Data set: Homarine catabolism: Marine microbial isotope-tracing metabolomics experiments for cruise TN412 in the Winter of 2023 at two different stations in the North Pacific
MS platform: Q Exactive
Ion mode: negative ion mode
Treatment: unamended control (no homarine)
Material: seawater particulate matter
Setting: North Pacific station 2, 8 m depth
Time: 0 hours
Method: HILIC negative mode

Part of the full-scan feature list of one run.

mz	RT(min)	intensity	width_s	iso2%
160.070	2.14	4.5e4	5	-
138.019	2.16	1.2e5	7	-
149.060	2.17	3.4e5	6	-
91.021	2.17	3.0e5	5	-
150.030	2.17	6.9e4	27	-
189.089	2.17	6.1e4	30	-
224.094	2.17	5.7e4	12	-
654.790	2.17	5.0e4	9	-
137.054	2.17	4.4e4	8	-
251.105	2.17	4.2e4	7	-
171.011	2.21	2.9e5	5	-
92.021	2.22	1.2e5	5	-
283.119	2.22	9.4e4	12	-
93.018	2.22	6.2e4	4	-
178.062	2.22	5.3e4	11	-
305.125	2.22	5.2e4	5	-
74.990	2.24	2.4e5	5	-
108.039	2.24	1.0e5	13	-
85.040	2.24	6.4e4	54	-
218.105	2.24	5.0e4	8	-
134.054	2.24	4.7e4	32	-
64.018	2.24	4.4e4	12	-
213.043	2.25	1.3e5	5	-
98.955	2.25	1.1e5	8	-
187.073	2.25	6.9e4	16	-
176.082	2.25	6.7e4	24	-
119.035	2.25	6.4e4	13	-
112.039	2.25	6.2e4	21	-
93.028	2.25	5.3e4	15	-
159.030	2.25	5.2e4	6	-
114.935	2.25	5.0e4	5	-
170.047	2.25	4.9e4	8	-
473.284	2.25	4.6e4	4	-
205.073	2.25	4.6e4	11	-
131.043	2.25	4.6e4	32	-
164.057	2.25	4.3e4	9	-
112.051	2.25	4.2e4	26	-
215.105	2.25	4.2e4	7	-
123.030	2.25	4.1e4	6	-
223.073	2.25	4.1e4	8	-
131.070	2.27	1.8e5	5	-
170.996	2.27	6.1e4	58	-
149.082	2.27	6.0e4	25	-
108.044	2.27	5.2e4	9	-
176.094	2.27	4.8e4	26	-
72.992	2.27	4.6e4	8	-
157.086	2.28	7.4e4	7	-
139.050	2.28	7.2e4	43	-
137.071	2.28	6.0e4	17	-
143.070	2.28	5.6e4	4	-
61.004	2.28	5.0e4	16	-
115.039	2.28	4.9e4	10	-
71.013	2.28	4.5e4	11	-
368.884	2.28	4.2e4	6	-
237.124	2.30	4.7e5	5	-
199.061	2.30	9.3e4	9	-
272.019	2.30	7.6e4	52	-
208.110	2.30	6.5e4	5	-
135.970	2.30	6.2e4	14	-
151.039	2.30	5.8e4	11	-
101.060	2.31	2.6e5	5	-
61.036	2.31	7.2e4	25	-
336.901	2.31	4.5e4	10	-
148.112	2.31	4.1e4	33	-
96.987	2.33	1.8e5	42	-
61.986	2.33	4.5e4	13	-
61.027	2.34	6.3e4	16	-
61.017	2.36	3.7e5	9	-
124.971	2.36	4.5e4	7	-
526.828	2.36	4.4e4	6	-
184.007	2.36	4.1e4	18	-
61.018	2.39	2.1e5	5	-
211.912	2.39	5.6e4	6	-
209.045	2.42	1.0e5	9	-
732.092	2.42	4.3e4	7	-
139.062	2.42	4.1e4	6	-
265.130	2.43	7.3e4	9	-
242.105	2.43	4.2e4	7	-
193.073	2.43	4.1e4	12	-
771.743	2.49	5.3e4	27	-
237.089	2.51	4.4e4	13	-
61.005	2.51	4.1e4	10	-
652.790	2.53	4.2e4	12	-
685.775	2.54	1.1e5	6	-
654.787	2.54	5.5e4	15	-
791.741	2.54	4.1e4	9	-
111.055	2.57	4.2e5	6	-
122.035	2.57	4.2e5	6	-
65.997	2.57	3.7e5	5	-
138.066	2.57	3.2e5	6	-
97.040	2.57	2.7e5	5	-
108.019	2.57	2.5e5	6	-
135.067	2.57	2.3e5	7	-
149.046	2.57	1.9e5	6	-
172.062	2.57	1.8e5	16	-
161.083	2.57	1.6e5	13	-
94.029	2.57	1.4e5	11	-
84.027	2.57	1.4e5	4	-
162.078	2.57	1.3e5	20	-
137.035	2.57	1.3e5	6	-
